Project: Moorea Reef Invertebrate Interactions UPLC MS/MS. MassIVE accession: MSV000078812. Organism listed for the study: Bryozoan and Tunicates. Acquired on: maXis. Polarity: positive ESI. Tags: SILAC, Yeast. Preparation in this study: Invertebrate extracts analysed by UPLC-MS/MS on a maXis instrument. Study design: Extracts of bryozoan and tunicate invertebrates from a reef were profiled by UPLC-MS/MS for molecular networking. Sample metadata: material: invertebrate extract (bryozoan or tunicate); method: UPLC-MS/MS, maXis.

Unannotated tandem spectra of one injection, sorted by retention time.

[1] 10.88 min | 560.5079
- '560.5059','100'
- '558.4882','40'
- '542.3885','19'
- '533.2510','23'
- '528.1011','26'
- '513.9412','19'
- '501.3401','19'
- '408.2363','21'
- '385.2022','23'
- '374.3073','24'
- '351.1575','21'
- '350.1965','19'
- '321.2385','22'
- '311.2959','19'
- '307.6709','19'
- '291.1936','25'
- '291.1562','24'
- '265.1469','21'
- '263.1911','19'
- '249.1066','25'
- '226.9445','20'
- '158.9654','19'

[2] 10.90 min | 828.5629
- '826.7141','42'
- '826.5493','30'
- '825.7046','39'
- '825.5797','27'
- '770.8663','32'
- '692.8314','28'
- '634.8746','30'
- '626.8511','31'
- '619.5211','26'
- '557.8711','31'
- '556.9366','28'
- '526.2877','29'
- '499.3777','38'
- '499.1422','28'
- '448.3834','26'
- '420.8950','43'
- '362.9373','30'
- '234.8920','40'
- '233.0835','27'
- '227.9799','29'
- '226.9529','100'
- '158.9633','47'

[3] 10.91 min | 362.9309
- '361.2736','30'
- '361.2320','47'
- '333.1642','45'
- '324.9581','5'
- '307.1545','38'
- '256.7547','39'
- '243.1093','43'
- '235.0857','28'
- '227.0259','13'
- '226.9501','40'
- '226.7383','23'
- '205.1601','57'
- '193.0791','35'
- '158.9621','100'
- '90.9776','46'
- '88.0123','43'

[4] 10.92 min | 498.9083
- '497.3467','14'
- '497.2419','16'
- '496.8217','16'
- '496.3224','26'
- '459.3193','14'
- '450.2552','12'
- '373.3070','13'
- '363.0147','15'
- '355.1977','13'
- '298.9125','16'
- '293.1754','16'
- '288.1467','16'
- '288.1197','15'
- '267.1097','17'
- '230.9355','14'
- '229.1887','15'
- '228.9479','17'
- '226.9494','86'
- '226.7832','19'
- '158.9635','100'
- '146.1013','14'
- '123.0473','19'

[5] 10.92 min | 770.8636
- '746.4934','17'
- '619.5082','14'
- '487.4007','16'
- '483.3037','17'
- '430.9129','53'
- '424.2885','14'
- '410.2719','17'
- '392.3116','13'
- '385.2565','13'
- '362.9229','83'
- '295.9472','18'
- '291.1967','16'
- '235.1237','15'
- '229.1646','13'
- '227.9577','14'
- '226.9491','100'
- '184.0639','13'
- '183.1179','13'
- '175.0273','15'
- '166.0976','14'
- '158.9619','14'
- '107.9640','13'

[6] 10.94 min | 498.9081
- '497.2557','10'
- '496.8167','10'
- '496.4621','8'
- '496.3336','12'
- '464.2392','8'
- '445.3243','9'
- '439.3243','8'
- '426.0319','10'
- '411.2357','8'
- '409.2456','9'
- '395.2050','8'
- '367.1765','8'
- '363.1780','10'
- '349.1997','11'
- '335.1825','9'
- '309.1170','11'
- '226.9498','54'
- '200.1544','12'
- '159.9660','11'
- '158.9635','100'
- '158.8400','11'
- '90.9777','10'

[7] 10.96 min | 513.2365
- '511.4014','79'
- '510.5876','67'
- '481.5656','86'
- '453.2529','71'
- '452.8423','72'
- '450.4625','66'
- '449.2602','66'
- '347.1734','64'
- '327.2554','62'
- '283.2688','74'
- '283.2053','83'
- '257.0770','67'
- '256.2644','84'
- '243.9321','67'
- '242.9297','67'
- '226.9542','71'
- '221.1134','76'
- '205.0379','79'
- '196.7781','76'
- '158.9582','66'
- '151.0396','69'
- '107.9684','100'

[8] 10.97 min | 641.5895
- '638.6226','69'
- '599.2863','64'
- '597.5688','58'
- '557.4911','64'
- '511.3069','62'
- '473.3516','68'
- '458.8340','55'
- '388.0494','55'
- '369.9678','59'
- '356.3591','64'
- '334.1856','64'
- '317.2123','61'
- '313.3170','57'
- '312.3566','62'
- '283.2689','57'
- '249.1035','66'
- '246.2332','62'
- '237.1091','61'
- '226.9692','65'
- '226.9461','100'
- '139.0415','65'
- '123.1172','80'

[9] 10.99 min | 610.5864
- '608.6086','19'
- '608.5342','20'
- '597.1256','22'
- '409.2210','17'
- '381.2148','18'
- '379.2097','19'
- '366.8903','23'
- '352.8998','18'
- '338.9249','18'
- '338.3517','29'
- '331.1994','18'
- '297.2797','17'
- '294.9386','18'
- '284.2621','16'
- '283.3020','24'
- '283.2607','100'
- '269.1517','20'
- '263.2263','16'
- '263.1198','17'
- '257.1022','19'
- '239.0883','18'
- '226.9550','21'

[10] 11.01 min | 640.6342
- '638.4486','100'
- '637.4339','85'
- '634.6499','68'
- '524.7784','68'
- '459.4174','61'
- '440.0121','61'
- '407.3604','54'
- '387.2892','57'
- '356.3437','77'
- '340.3558','59'
- '339.2253','59'
- '313.3273','64'
- '311.2900','66'
- '299.1173','58'
- '297.2318','70'
- '283.2638','72'
- '264.1695','58'
- '242.9265','86'
- '228.9479','54'
- '228.2322','58'
- '216.9188','78'
- '175.0826','69'

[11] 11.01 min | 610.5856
- '579.5187','28'
- '576.8824','23'
- '551.2434','25'
- '528.5120','26'
- '373.3455','25'
- '363.1171','25'
- '356.0605','25'
- '355.0660','58'
- '341.2909','23'
- '338.3614','21'
- '338.3372','25'
- '329.3741','31'
- '327.1975','24'
- '313.2744','24'
- '311.2907','25'
- '284.2635','90'
- '283.2595','100'
- '264.2633','23'
- '200.9595','43'
- '175.1036','22'
- '158.9653','45'
- '147.0633','25'

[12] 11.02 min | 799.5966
- '799.6042','51'
- '797.6536','50'
- '796.6708','47'
- '796.6322','65'
- '796.2476','44'
- '729.6458','46'
- '687.5632','57'
- '620.5342','44'
- '619.5247','100'
- '567.8984','76'
- '528.4206','45'
- '439.4115','44'
- '431.9058','55'
- '367.3439','45'
- '367.3112','54'
- '362.9288','50'
- '339.2986','43'
- '325.0675','53'
- '312.0857','45'
- '228.2352','53'
- '226.9471','86'
- '184.0820','52'

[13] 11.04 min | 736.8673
- '733.5242','53'
- '702.8580','33'
- '671.5450','29'
- '667.3920','35'
- '634.8792','41'
- '604.5671','33'
- '600.5197','32'
- '599.5530','37'
- '599.5168','60'
- '598.5214','55'
- '566.9025','32'
- '533.1968','29'
- '480.3058','37'
- '466.9008','33'
- '430.9072','43'
- '401.9401','45'
- '369.3910','29'
- '364.9357','32'
- '362.9167','29'
- '296.1636','38'
- '226.9512','100'
- '175.1304','33'

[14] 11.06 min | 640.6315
- '638.6141','28'
- '638.4319','56'
- '637.4250','87'
- '625.5347','28'
- '540.6534','30'
- '539.4286','26'
- '488.8475','28'
- '417.3776','27'
- '366.3656','27'
- '356.3504','47'
- '313.2645','31'
- '312.3383','27'
- '312.2957','46'
- '311.2903','82'
- '285.2880','30'
- '265.1310','28'
- '256.9625','40'
- '227.9684','28'
- '226.9516','100'
- '174.2155','34'
- '158.9581','27'
- '129.0969','25'

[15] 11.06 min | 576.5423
- '371.1567','48'
- '363.3490','33'
- '333.2013','28'
- '308.9060','37'
- '292.2619','68'
- '284.2932','100'
- '275.2386','64'
- '274.2525','49'
- '226.9543','44'
- '219.2278','28'
- '217.1947','30'
- '193.0795','29'
- '175.1461','32'
- '158.9656','46'
- '147.1131','29'
- '137.0251','35'
- '134.0934','31'
- '123.1171','38'
- '120.0958','29'
- '105.0670','30'
- '98.9438','34'
- '94.0654','30'

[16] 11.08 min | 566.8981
- '563.3773','7'
- '404.2400','4'
- '362.9510','6'
- '313.3244','8'
- '312.3175','8'
- '311.2928','22'
- '297.9357','4'
- '284.2931','15'
- '283.2619','5'
- '275.1568','4'
- '228.9484','8'
- '227.9526','5'
- '226.9850','7'
- '226.9522','100'
- '221.0959','4'
- '169.0227','5'
- '160.9655','4'
- '159.9602','4'
- '158.9663','28'
- '109.1163','5'
- '90.9816','4'
- '74.9959','5'

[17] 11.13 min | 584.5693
- '584.5691','17'
- '538.5426','6'
- '403.8526','5'
- '314.1632','5'
- '313.3282','6'
- '313.3015','5'
- '312.2987','18'
- '311.9637','5'
- '311.2938','100'
- '299.3315','6'
- '298.3121','6'
- '297.3390','5'
- '297.3047','5'
- '296.2254','5'
- '284.2662','30'
- '283.2630','32'
- '243.9409','6'
- '242.9373','6'
- '226.9527','10'
- '213.1948','5'
- '147.0505','5'
- '116.0803','6'

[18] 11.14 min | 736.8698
- '734.5655','41'
- '703.8606','29'
- '702.8953','26'
- '693.5194','25'
- '670.5355','33'
- '670.2213','28'
- '665.5284','26'
- '628.0401','24'
- '523.2593','24'
- '467.3008','25'
- '465.2307','31'
- '430.9095','78'
- '362.9263','60'
- '338.9554','22'
- '326.1093','26'
- '296.9995','25'
- '294.9412','34'
- '263.9732','29'
- '263.2046','27'
- '226.9510','100'
- '184.0671','25'
- '174.9357','25'

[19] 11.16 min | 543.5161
- '543.5119','100'
- '541.9045','39'
- '541.5280','26'
- '541.4861','26'
- '541.3120','31'
- '540.5626','38'
- '488.5192','29'
- '472.4323','26'
- '433.3642','26'
- '370.8114','27'
- '311.2950','34'
- '285.3073','37'
- '284.2945','26'
- '272.9778','25'
- '268.9671','28'
- '251.8273','28'
- '242.9257','32'
- '235.2089','29'
- '226.9497','32'
- '211.0891','28'
- '158.9610','32'
- '135.0051','34'

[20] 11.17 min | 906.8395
- '904.6694','15'
- '773.5445','11'
- '621.3893','15'
- '567.8845','14'
- '566.8848','48'
- '498.9038','28'
- '447.9052','11'
- '431.9665','11'
- '431.9062','14'
- '430.9691','11'
- '430.9138','100'
- '364.9439','13'
- '363.9288','14'
- '362.9263','36'
- '337.2040','11'
- '312.3119','11'
- '247.8220','12'
- '246.1871','11'
- '229.1114','13'
- '227.9521','11'
- '226.9500','31'
- '158.9634','11'

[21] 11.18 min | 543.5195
- '541.5273','58'
- '541.3530','70'
- '540.3587','62'
- '496.3486','59'
- '485.2842','56'
- '462.0193','71'
- '408.9051','70'
- '323.0423','56'
- '302.2086','65'
- '292.1525','61'
- '284.2917','62'
- '270.9767','56'
- '226.9512','100'
- '217.1190','55'
- '205.9737','64'
- '200.9522','61'
- '191.0677','53'
- '189.0851','65'
- '174.9412','64'
- '147.0845','61'
- '135.0161','91'
- '135.0011','58'

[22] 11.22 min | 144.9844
- '133.9557','28'
- '131.9646','34'
- '123.9723','31'
- '121.9669','100'
- '106.9475','24'
- '105.9511','29'
- '103.9561','85'

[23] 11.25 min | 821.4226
- '819.6331','16'
- '819.5804','11'
- '761.4962','12'
- '703.4579','11'
- '687.4379','17'
- '686.4388','68'
- '685.4326','100'
- '508.9435','13'
- '471.9718','12'
- '397.2833','14'
- '362.9276','18'
- '256.2674','12'
- '226.9478','26'
- '185.0799','13'
- '184.0749','23'
- '175.0826','11'
- '162.1331','17'
- '161.1021','19'
- '160.1738','12'
- '158.9684','11'
- '157.0973','13'
- '156.1418','14'

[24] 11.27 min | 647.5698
- '645.5389','51'
- '644.6153','35'
- '643.6603','38'
- '612.8140','40'
- '579.3689','53'
- '576.4904','38'
- '507.5083','39'
- '475.9378','37'
- '388.2799','39'
- '378.0177','37'
- '364.2927','43'
- '362.3025','37'
- '359.3027','36'
- '341.3130','38'
- '312.0398','35'
- '248.1434','46'
- '242.9238','34'
- '226.9459','100'
- '215.8800','56'
- '175.9550','51'
- '166.0565','38'
- '106.9537','37'

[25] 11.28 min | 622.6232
- '622.6145','100'
- '619.5799','22'
- '585.0895','9'
- '517.4861','17'
- '430.9223','9'
- '396.8629','10'
- '356.0227','9'
- '341.3008','10'
- '340.3564','11'
- '339.3653','9'
- '338.3446','10'
- '322.2512','9'
- '312.2983','10'
- '311.2949','40'
- '298.8214','9'
- '285.3007','9'
- '260.0638','9'
- '226.9898','9'
- '226.9486','31'
- '216.9326','12'
- '208.9406','11'
- '192.0964','10'

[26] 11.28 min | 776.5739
- '776.5728','33'
- '735.5467','32'
- '732.5009','23'
- '673.5080','24'
- '515.9099','24'
- '466.2120','23'
- '439.1500','30'
- '437.1836','23'
- '432.9395','27'
- '430.9099','25'
- '387.2906','77'
- '386.2790','49'
- '385.2708','100'
- '364.9291','25'
- '339.2947','34'
- '307.2956','32'
- '285.1798','27'
- '227.9557','24'
- '226.9517','35'
- '184.0692','27'
- '173.1456','28'
- '158.9632','23'

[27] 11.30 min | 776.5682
- '773.5029','24'
- '736.5312','18'
- '709.8023','20'
- '701.4598','24'
- '639.5651','20'
- '496.2714','19'
- '431.2491','22'
- '387.3029','21'
- '385.2734','100'
- '365.1782','21'
- '362.9194','19'
- '307.3221','23'
- '228.9691','18'
- '226.9526','37'
- '190.1525','18'
- '184.0754','22'
- '178.0187','18'
- '177.1600','18'
- '175.1248','19'
- '164.0134','20'
- '158.9678','36'
- '145.1078','19'

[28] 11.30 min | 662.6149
- '660.5719','41'
- '658.5820','40'
- '607.3843','74'
- '602.5917','39'
- '551.3241','100'
- '523.5128','36'
- '523.4676','85'
- '502.4984','36'
- '495.2821','44'
- '423.3265','38'
- '420.8829','38'
- '393.0805','45'
- '382.3570','39'
- '357.3491','41'
- '356.3484','60'
- '321.2455','37'
- '311.2901','39'
- '268.9656','41'
- '255.9333','45'
- '243.1281','44'
- '226.9479','69'
- '123.1180','37'

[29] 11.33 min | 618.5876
- '618.5801','100'
- '616.4470','24'
- '615.4169','18'
- '604.4238','17'
- '575.1879','19'
- '555.4028','15'
- '553.3188','20'
- '512.7241','18'
- '429.5117','17'
- '362.9276','15'
- '338.3458','44'
- '313.3342','18'
- '312.3285','45'
- '311.2908','48'
- '297.2284','21'
- '284.2973','33'
- '247.0576','16'
- '229.8185','18'
- '226.9522','43'
- '149.1462','18'
- '134.9998','36'
- '95.0865','15'

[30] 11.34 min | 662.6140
- '662.6049','100'
- '660.5718','44'
- '623.4809','34'
- '607.4153','35'
- '577.4034','35'
- '571.5256','35'
- '551.3284','54'
- '434.8955','34'
- '382.3654','46'
- '362.9277','41'
- '356.3545','57'
- '350.7101','38'
- '333.1462','35'
- '282.1117','33'
- '280.2906','34'
- '266.8043','32'
- '264.2601','32'
- '235.1438','46'
- '226.9548','98'
- '217.9277','33'
- '158.9653','67'
- '117.0936','44'

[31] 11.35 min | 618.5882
- '618.5825','90'
- '616.6560','21'
- '616.4301','29'
- '585.3526','22'
- '584.3926','18'
- '414.1325','19'
- '338.3761','19'
- '338.3412','57'
- '336.3777','22'
- '313.3344','21'
- '312.3243','81'
- '311.2965','100'
- '292.2601','17'
- '280.0143','17'
- '271.1198','17'
- '255.2368','19'
- '207.9593','18'
- '175.9574','18'
- '158.9680','21'
- '135.1131','17'
- '129.1667','22'
- '94.9179','21'

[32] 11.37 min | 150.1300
- '150.1291','20'
- '135.1038','100'
- '135.0668','23'
- '134.0974','24'
- '133.1115','15'
- '133.0782','40'
- '132.0694','21'
- '121.0696','26'
- '120.0779','49'
- '118.0684','29'
- '106.0609','7'
- '94.0652','24'

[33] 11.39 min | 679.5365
- '679.5266','100'
- '648.0135','29'
- '623.5311','20'
- '620.5547','19'
- '616.5282','19'
- '607.4037','32'
- '558.4919','18'
- '551.3341','19'
- '525.9095','22'
- '481.3649','21'
- '362.9204','22'
- '344.1302','18'
- '340.3073','18'
- '336.9218','19'
- '243.9446','18'
- '242.9205','18'
- '227.9532','23'
- '226.9498','59'
- '200.9460','19'
- '158.9657','18'
- '133.0979','22'
- '127.1472','25'

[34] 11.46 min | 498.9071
- '497.3181','5'
- '496.8309','6'
- '496.3277','7'
- '416.4311','8'
- '373.2653','5'
- '371.1664','7'
- '345.2343','5'
- '298.9167','11'
- '296.1564','5'
- '291.1530','8'
- '277.1696','6'
- '273.1642','6'
- '228.9573','12'
- '227.9515','5'
- '226.9504','43'
- '161.1951','6'
- '158.9628','100'
- '154.8300','7'
- '126.9185','7'
- '124.1220','8'
- '90.9761','8'
- '53.9191','6'

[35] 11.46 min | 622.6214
- '622.6121','100'
- '620.5261','6'
- '619.6552','4'
- '619.5741','5'
- '619.5226','13'
- '619.3762','6'
- '456.8595','4'
- '366.3387','4'
- '358.3690','4'
- '352.8946','5'
- '341.3098','3'
- '340.3524','5'
- '339.3500','8'
- '338.3387','30'
- '313.3278','4'
- '312.3224','5'
- '312.2931','14'
- '311.2958','24'
- '303.2914','3'
- '279.2263','4'
- '226.9523','7'
- '102.8615','5'

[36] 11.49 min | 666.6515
- '664.6157','70'
- '664.5824','30'
- '658.5009','34'
- '619.8068','30'
- '607.3914','34'
- '524.4690','33'
- '430.9088','79'
- '378.2233','33'
- '373.1923','35'
- '359.3675','38'
- '354.3178','29'
- '338.3398','32'
- '321.2386','33'
- '311.9245','30'
- '311.2910','100'
- '294.9342','32'
- '283.2592','70'
- '268.2751','35'
- '226.9481','98'
- '225.2227','29'
- '164.1962','30'
- '158.9635','83'

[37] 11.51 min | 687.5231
- '685.9683','9'
- '685.8145','10'
- '685.6611','11'
- '685.4355','67'
- '684.9137','9'
- '684.6588','12'
- '651.9136','8'
- '621.5441','25'
- '620.5287','54'
- '619.5264','100'
- '588.0682','9'
- '544.6252','9'
- '487.2570','9'
- '411.3210','10'
- '364.2596','11'
- '358.8741','10'
- '325.2794','21'
- '318.3508','9'
- '284.9086','9'
- '284.2946','9'
- '250.1817','9'
- '226.9516','14'

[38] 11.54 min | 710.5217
- '708.6323','20'
- '708.5264','27'
- '708.4894','22'
- '707.4395','40'
- '667.4751','44'
- '665.4503','20'
- '663.4506','20'
- '653.5797','19'
- '647.7554','18'
- '647.5551','100'
- '570.4996','19'
- '556.5089','19'
- '554.0402','27'
- '450.3867','20'
- '440.1379','20'
- '438.4745','19'
- '400.3542','20'
- '397.3195','18'
- '383.3154','19'
- '239.8305','19'
- '173.0779','22'
- '164.0079','43'

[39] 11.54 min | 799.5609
- '797.6633','68'
- '797.6050','55'
- '796.6717','57'
- '796.5325','50'
- '795.5305','38'
- '795.1210','38'
- '756.4887','47'
- '755.5018','100'
- '620.5300','57'
- '619.5145','50'
- '618.1047','45'
- '570.9272','38'
- '494.5232','49'
- '487.2082','41'
- '437.2094','37'
- '283.2757','43'
- '256.2613','38'
- '228.9452','38'
- '226.9479','92'
- '189.0791','37'
- '184.0776','38'
- '164.0077','41'

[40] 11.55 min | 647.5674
- '645.5414','80'
- '645.3432','46'
- '644.6310','51'
- '644.5937','84'
- '509.1678','48'
- '385.3619','60'
- '377.3259','51'
- '363.2762','46'
- '362.9162','100'
- '341.3038','71'
- '311.9311','48'
- '307.2487','55'
- '279.2459','53'
- '267.1942','53'
- '260.2499','57'
- '243.9400','59'
- '242.9258','52'
- '226.9473','90'
- '158.9635','53'
- '140.9570','46'
- '135.0922','62'
- '90.9776','55'

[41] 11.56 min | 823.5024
- '804.5586','19'
- '688.5501','18'
- '595.9113','29'
- '556.3076','20'
- '550.5478','18'
- '548.2261','18'
- '537.1340','18'
- '487.2821','20'
- '447.2889','19'
- '431.9099','21'
- '430.9444','23'
- '414.8815','18'
- '405.3316','19'
- '366.8941','22'
- '362.9205','20'
- '355.2539','20'
- '325.1320','23'
- '226.9503','72'
- '185.0771','28'
- '158.9613','100'
- '122.1048','22'
- '91.8962','17'

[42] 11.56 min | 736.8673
- '734.5214','41'
- '701.6649','27'
- '680.4532','22'
- '678.4496','24'
- '669.5872','25'
- '668.6239','21'
- '549.5029','24'
- '498.8932','20'
- '489.1543','20'
- '453.3413','23'
- '430.9248','35'
- '413.2141','23'
- '392.2801','26'
- '362.9268','41'
- '359.2953','24'
- '329.2550','21'
- '243.9443','22'
- '226.9479','100'
- '186.0715','25'
- '178.0213','24'
- '90.9890','21'
- '70.0973','29'

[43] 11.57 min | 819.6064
- '759.5377','28'
- '737.4999','24'
- '718.7961','21'
- '663.5522','23'
- '583.8877','23'
- '556.8426','25'
- '552.0188','25'
- '525.1976','24'
- '522.5344','22'
- '512.4043','24'
- '502.8593','30'
- '498.9169','22'
- '495.5137','26'
- '419.0362','21'
- '351.2242','25'
- '312.3211','27'
- '256.2578','27'
- '226.9497','80'
- '184.0703','37'
- '158.9626','100'
- '146.9825','21'
- '129.0718','35'

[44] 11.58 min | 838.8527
- '720.5045','10'
- '702.8624','18'
- '600.5774','12'
- '567.8954','10'
- '566.8862','38'
- '507.1284','11'
- '499.9010','11'
- '498.8996','46'
- '438.1830','11'
- '430.9143','100'
- '363.9242','24'
- '362.9242','78'
- '323.1736','12'
- '316.2173','10'
- '305.0253','10'
- '294.9432','25'
- '291.2276','10'
- '290.7357','10'
- '254.0786','10'
- '226.9514','53'
- '226.0592','12'
- '158.9653','22'

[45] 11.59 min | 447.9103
- '446.3646','41'
- '445.2517','52'
- '399.2287','40'
- '347.2180','51'
- '337.1117','49'
- '315.0410','43'
- '278.1737','47'
- '261.1495','58'
- '242.9209','50'
- '235.0952','48'
- '219.1275','54'
- '208.0650','42'
- '190.9810','41'
- '188.9779','53'
- '178.9877','100'
- '176.0737','43'
- '158.9604','47'
- '150.9615','47'
- '131.1546','63'
- '107.9642','49'
- '106.9559','50'
- '87.9434','51'

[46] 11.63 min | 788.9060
- '788.8955','100'
- '785.6489','29'
- '729.8727','25'
- '717.4958','24'
- '651.0451','26'
- '584.3743','31'
- '529.3775','29'
- '518.3610','23'
- '516.9038','24'
- '515.9095','28'
- '498.8985','25'
- '447.9011','23'
- '431.9355','28'
- '420.8630','27'
- '362.9241','45'
- '324.2939','25'
- '294.9427','31'
- '242.9278','68'
- '226.9482','80'
- '184.0777','29'
- '158.9731','25'
- '58.0525','31'

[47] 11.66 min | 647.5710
- '645.4999','100'
- '644.5775','68'
- '604.4248','83'
- '473.0318','68'
- '441.1443','75'
- '437.1888','65'
- '434.8754','67'
- '388.3788','93'
- '365.3269','78'
- '365.2395','63'
- '335.2447','93'
- '308.8620','82'
- '303.1941','67'
- '294.9461','72'
- '243.9353','73'
- '242.9221','73'
- '181.1802','83'
- '174.9329','80'
- '172.9786','65'
- '137.1322','78'
- '109.0997','73'
- '86.9596','73'

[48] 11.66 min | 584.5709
- '582.5871','42'
- '581.3635','23'
- '576.0859','27'
- '431.3694','22'
- '397.2285','24'
- '366.9101','23'
- '362.9131','26'
- '329.2556','22'
- '313.2961','21'
- '312.2983','34'
- '311.2926','100'
- '311.1348','24'
- '311.0085','21'
- '283.2623','63'
- '243.9882','28'
- '243.9422','23'
- '243.8143','28'
- '242.9238','33'
- '226.9499','88'
- '197.0825','20'
- '158.9653','61'
- '107.9622','26'

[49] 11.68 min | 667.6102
- '667.6039','55'
- '665.5333','29'
- '664.5563','18'
- '647.4401','17'
- '523.4701','16'
- '466.2161','17'
- '431.9220','18'
- '430.9074','54'
- '362.9274','35'
- '329.1068','23'
- '312.3189','21'
- '312.3060','24'
- '290.2943','27'
- '284.3440','17'
- '283.2595','33'
- '259.9225','18'
- '227.9544','17'
- '226.9501','100'
- '211.0908','18'
- '173.0906','17'
- '158.9852','20'
- '158.9667','38'

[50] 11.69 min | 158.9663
- '146.0871','31'
- '145.0816','100'
- '144.0771','43'
- '131.0521','34'
- '104.0489','47'
- '90.9929','19'
- '90.9796','43'

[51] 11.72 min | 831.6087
- '831.6024','54'
- '829.5496','19'
- '828.7146','17'
- '828.5743','20'
- '827.9213','17'
- '804.3188','15'
- '770.8743','20'
- '645.4965','16'
- '501.9070','14'
- '420.8844','17'
- '405.4251','16'
- '375.2284','21'
- '362.9207','33'
- '352.9070','25'
- '316.1441','15'
- '296.2597','15'
- '294.9363','16'
- '280.0883','15'
- '261.1725','17'
- '226.9498','100'
- '216.9195','16'
- '184.0699','17'

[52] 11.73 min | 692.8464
- '691.1496','28'
- '689.1653','30'
- '684.0454','29'
- '628.5737','28'
- '538.5927','28'
- '536.7994','30'
- '498.9926','37'
- '452.2298','28'
- '431.9238','41'
- '405.9138','33'
- '366.8992','37'
- '362.9253','32'
- '354.9104','42'
- '352.8976','51'
- '282.3264','31'
- '227.9536','31'
- '226.9519','100'
- '218.9204','35'
- '216.9283','30'
- '204.8960','40'
- '179.0637','43'
- '153.1249','30'

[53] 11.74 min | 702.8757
- '565.4241','3'
- '549.5449','5'
- '530.5460','4'
- '530.3548','4'
- '498.9071','4'
- '445.8824','3'
- '441.1658','3'
- '434.1754','4'
- '431.9307','4'
- '430.9128','12'
- '407.2855','4'
- '362.9264','27'
- '350.8379','4'
- '326.2746','4'
- '325.2658','3'
- '294.9388','9'
- '227.9648','7'
- '226.9512','100'
- '209.2664','4'
- '165.0949','3'
- '162.0323','5'
- '158.9660','6'

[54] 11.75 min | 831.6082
- '831.5969','100'
- '829.7162','38'
- '829.6783','32'
- '829.5714','39'
- '769.4766','56'
- '730.6209','34'
- '692.5227','37'
- '498.8985','74'
- '477.2162','33'
- '475.9527','37'
- '434.9217','32'
- '430.9110','35'
- '422.8918','36'
- '420.8849','32'
- '362.9317','33'
- '301.1927','33'
- '294.9534','56'
- '226.9524','99'
- '206.0135','33'
- '184.0755','72'
- '158.9641','37'
- '157.1230','33'

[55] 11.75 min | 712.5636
- '710.5098','38'
- '710.5018','35'
- '693.5038','28'
- '668.4713','37'
- '667.4676','49'
- '654.5017','31'
- '613.5256','30'
- '575.1897','31'
- '557.5080','44'
- '556.6755','36'
- '556.5092','100'
- '510.2337','30'
- '433.3262','28'
- '302.9799','34'
- '284.2982','33'
- '227.9566','32'
- '226.9491','60'
- '164.0056','29'
- '158.9652','29'
- '120.9650','42'
- '106.9500','34'
- '97.0636','31'

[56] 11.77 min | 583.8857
- '581.2671','22'
- '543.3107','29'
- '520.9176','23'
- '485.3001','24'
- '404.9236','30'
- '363.3107','32'
- '312.2997','36'
- '311.2953','40'
- '297.2251','29'
- '284.2874','29'
- '284.2606','42'
- '283.2607','50'
- '243.9367','24'
- '242.9422','22'
- '241.0115','26'
- '226.9516','100'
- '223.0980','38'
- '216.1873','22'
- '175.9555','30'
- '166.1337','31'
- '158.9591','56'
- '106.9516','29'

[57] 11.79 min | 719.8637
- '717.7343','25'
- '717.6126','25'
- '716.3069','25'
- '662.4348','26'
- '621.4848','31'
- '608.8758','27'
- '564.4758','25'
- '556.8417','25'
- '447.9236','32'
- '430.9095','45'
- '430.0842','27'
- '372.8570','27'
- '369.3512','28'
- '339.2907','27'
- '338.0353','25'
- '283.2581','27'
- '226.9486','100'
- '181.0779','36'
- '178.0184','27'
- '175.9634','35'
- '159.9646','27'
- '158.9700','39'

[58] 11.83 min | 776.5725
- '774.5369','24'
- '772.6948','24'
- '731.4997','36'
- '707.4402','23'
- '604.3501','27'
- '491.2502','25'
- '483.4041','21'
- '473.9872','22'
- '447.2929','22'
- '439.1987','22'
- '437.1859','25'
- '430.9041','22'
- '394.2977','22'
- '392.2994','37'
- '387.2832','26'
- '385.2733','100'
- '294.9345','21'
- '226.9498','47'
- '168.0824','25'
- '164.0038','50'
- '158.9652','25'
- '59.0645','24'

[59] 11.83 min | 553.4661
- '553.4603','100'
- '551.6242','54'
- '551.3855','27'
- '550.6376','23'
- '379.3150','28'
- '367.0967','24'
- '338.9622','27'
- '313.1552','27'
- '298.3134','24'
- '283.2647','24'
- '280.9940','25'
- '275.0973','24'
- '233.0413','25'
- '226.9504','75'
- '221.2082','25'
- '219.1276','23'
- '209.1165','22'
- '158.9658','44'
- '153.0901','26'
- '135.0878','35'
- '122.9592','26'
- '107.9663','32'

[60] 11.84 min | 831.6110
- '829.7235','58'
- '829.6681','47'
- '829.6177','54'
- '828.6231','100'
- '828.5413','79'
- '790.4058','43'
- '785.5875','40'
- '771.5435','41'
- '766.9406','40'
- '762.8370','39'
- '690.5987','48'
- '543.4641','42'
- '446.8733','40'
- '430.9209','70'
- '420.8874','76'
- '362.9273','91'
- '226.9525','94'
- '190.9215','47'
- '184.0729','50'
- '158.9605','48'
- '151.1522','50'
- '139.0346','41'
